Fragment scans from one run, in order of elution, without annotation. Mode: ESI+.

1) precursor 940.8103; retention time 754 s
158.9625|145,226.9488|999,242.9240|145,294.9412|274
362.9243|206,430.9108|206,488.8607|150,498.8912|147
566.8868|217,702.8649|204,762.8220|145,770.8445|175
800.6463|142,801.6715|163,805.8524|160,874.6803|163
906.8210|183,937.7039|145

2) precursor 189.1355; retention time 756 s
117.0537|177,122.0892|126,134.0961|999,135.1071|174
144.0716|144,145.0790|147,149.1176|918,150.1258|192
158.0995|111,159.0870|138,173.1037|132,174.1132|387
174.1342|162

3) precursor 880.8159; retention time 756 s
158.9666|535,218.1098|298,226.9471|999,265.9626|224
310.9030|335,362.9278|430,430.9130|220,469.9201|491
474.9590|196,514.9147|257,537.8857|227,540.8839|295
566.8890|257,608.8812|847,609.8666|244,673.8689|339
741.8779|230,876.7380|362

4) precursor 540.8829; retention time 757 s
129.9854|106,135.0038|110,158.9648|223,159.9693|110
173.0720|108,197.9729|270,200.9490|999,221.9750|100
226.9491|221,242.9270|96,261.9532|114,266.9730|247
300.3023|131,312.0340|98,339.0385|96,378.9142|96
419.0361|110,446.8817|121

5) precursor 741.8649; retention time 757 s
197.9673|177,198.9514|177,200.9505|354,226.9480|999
227.9572|199,234.8984|183,265.9597|961,268.9603|202
336.9241|341,362.9270|259,380.9119|205,401.9263|272
404.9103|266,430.8979|196,469.9172|190,471.3141|180
485.8994|209,699.1923|190

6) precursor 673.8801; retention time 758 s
129.9869|168,158.9581|395,158.9892|151,197.9673|180
200.9457|624,221.9743|195,226.9470|999,265.9559|476
277.9380|177,336.9250|325,362.9181|366,366.9158|145
379.9027|177,404.9143|238,417.9775|151,430.9192|290
446.8764|154,500.8941|192

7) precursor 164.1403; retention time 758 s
91.0540|106,92.0528|116,103.0499|111,106.0656|57
107.0744|69,120.0808|87,121.0886|84,124.0254|76
133.0860|91,134.0946|468,135.1019|999,136.1066|165
136.9850|101,137.9698|44,148.1100|311,149.1189|357
150.1173|91,164.1426|215

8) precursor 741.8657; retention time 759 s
129.9910|119,133.1021|119,147.1093|131,158.9602|274
200.9493|285,226.1749|140,226.9455|999,264.9250|115
265.9609|505,336.9198|627,362.9229|379,401.9399|211
405.9563|157,430.9120|285,434.8886|131,505.0452|122
537.9090|143,627.8820|122

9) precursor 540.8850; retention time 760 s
121.0601|161,129.9879|291,158.9611|156,197.9707|202
200.8987|171,200.9488|999,222.9836|122,226.9464|283
230.8319|119,243.9334|148,245.0784|143,265.9594|127
266.9665|132,268.9583|145,294.9258|179,295.2095|117
362.9240|171,429.1388|158

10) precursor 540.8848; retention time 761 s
175.9485|137,200.9502|999,226.9504|419,227.9533|156
243.9394|150,265.9617|430,266.9751|170,270.9741|148
333.9568|150,336.9226|438,336.9604|137,362.9262|246
362.9581|145,366.8893|137,430.9094|252,476.1919|131
538.1584|145,538.5417|142

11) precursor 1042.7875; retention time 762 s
120.9814|182,226.9495|971,317.9792|179,362.9257|453
430.9066|491,431.9185|185,498.9000|668,566.8856|420
634.7886|171,634.8680|999,702.8629|687,708.9415|163
770.8387|301,770.8592|403,771.8447|279,812.7837|190
839.8631|157,1032.7506|155

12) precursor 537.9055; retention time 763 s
90.9810|165,129.9849|200,130.9846|125,147.0033|165
158.9590|378,197.9696|163,198.9572|148,200.9501|999
221.9693|134,226.9472|302,265.9593|189,298.9069|136
299.2965|134,311.1421|148,477.2613|154,504.3125|209
535.3232|212,536.3281|134

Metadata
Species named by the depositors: Scleractinia
MS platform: maXis
Preparation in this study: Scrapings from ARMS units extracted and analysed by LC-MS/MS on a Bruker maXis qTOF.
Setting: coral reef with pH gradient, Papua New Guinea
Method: maXis qTOF LC-MS
Material: ARMS unit scrapings
Title: Papua New Guinea pH gradient ARMS
